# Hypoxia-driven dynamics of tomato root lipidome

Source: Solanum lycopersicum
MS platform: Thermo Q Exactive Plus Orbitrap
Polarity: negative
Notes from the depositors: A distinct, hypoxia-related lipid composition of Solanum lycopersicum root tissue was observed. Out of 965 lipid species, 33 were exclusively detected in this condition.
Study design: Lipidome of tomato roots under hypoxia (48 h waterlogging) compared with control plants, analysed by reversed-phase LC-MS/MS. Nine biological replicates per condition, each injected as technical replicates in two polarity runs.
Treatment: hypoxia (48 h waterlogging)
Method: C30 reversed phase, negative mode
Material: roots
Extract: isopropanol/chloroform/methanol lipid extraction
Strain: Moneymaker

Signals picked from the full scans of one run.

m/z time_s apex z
174.9254 4 1.2e5 -
325.8961 7 8.7e4 -
102.9401 7 7.6e4 -
249.8766 7 7.5e4 -
293.8698 8 2.9e5 -
115.9150 8 1.4e5 -
295.8667 8 1.2e5 -
144.9291 8 1.1e5 -
234.8196 10 1.5e5 -
144.8670 11 7.9e4 -
116.8871 11 5.3e4 -
417.8758 15 2.6e5 -
259.9007 15 2.4e5 -
335.9122 15 1.2e5 1
116.9314 15 6.5e4 -
277.8748 17 5.3e4 -
116.9237 20 7.4e4 -
160.9345 21 1.5e5 -
115.9158 21 1.1e5 -
197.8073 22 4.1e5 -
195.8102 22 3.7e5 -
205.8391 22 2.6e5 -
207.8362 22 2.4e5 -
199.8043 22 1.9e5 -
319.8171 22 1.5e5 -
172.8292 22 5.6e4 -
255.8222 22 5.1e4 -
201.8015 24 5.2e4 -
248.9604 27 1.4e5 -
112.9977 27 9.1e4 -
112.9883 27 6.0e4 -
144.9280 31 7.7e4 -
168.8353 32 7.8e4 -
116.9229 36 5.0e4 -
144.9164 37 7.6e4 -
115.9152 38 1.0e5 -
112.9977 38 6.2e4 -
222.8778 41 7.5e4 -
116.9316 41 4.8e4 -
194.9292 42 8.7e4 -
340.8597 43 9.2e4 -
160.8916 43 7.3e4 -
195.8101 44 4.8e5 -
199.8043 44 2.9e5 -
341.8573 44 1.5e5 -
112.9977 44 8.9e4 -
319.8171 44 8.1e4 -
332.8265 44 7.2e4 -
321.8143 44 6.2e4 -
144.9283 46 7.7e4 -
193.9306 46 7.7e4 -
343.8524 46 7.1e4 -
146.9223 48 3.1e5 -
196.9212 48 1.2e5 -
162.8924 48 1.0e5 -
151.9878 48 9.1e4 -
194.0351 48 7.0e4 -
206.8827 48 5.3e4 -
102.9321 48 5.0e4 -
100.9245 49 4.8e5 -
137.8906 49 4.7e5 -
165.8934 49 4.0e5 -
130.9277 49 3.4e5 -
115.8794 49 1.3e5 -
365.0182 51 3.2e5 -
165.8363 51 2.8e5 -
163.8393 51 2.7e5 -
183.8971 51 2.6e5 -
260.9163 51 1.9e5 -
173.8682 51 1.6e5 -
251.8852 51 1.4e5 -
175.8652 51 1.4e5 -
112.9875 51 1.2e5 -
160.9145 53 5.1e5 -
332.9922 53 4.6e5 -
358.0828 53 4.5e5 -
314.8615 53 4.5e5 -
328.1190 53 4.4e5 -
220.8707 53 4.3e5 -
296.8903 53 4.3e5 -
465.1986 53 3.8e5 -
385.1141 53 3.7e5 -
492.1442 53 3.7e5 -
234.8476 53 3.6e5 -
236.8450 53 3.6e5 -
226.8159 53 3.5e5 -
213.9633 53 3.5e5 -
393.0497 53 3.3e5 -
338.8671 53 3.2e5 -
298.8874 53 3.2e5 -
294.8037 53 3.2e5 -
299.0903 53 3.2e5 -
242.0247 53 3.0e5 -
380.8517 53 3.0e5 -
301.0712 53 2.9e5 -
328.8382 53 2.6e5 -
357.1225 53 2.6e5 -
119.9456 53 2.4e5 -
393.0772 53 2.3e5 -
474.1767 53 2.3e5 -
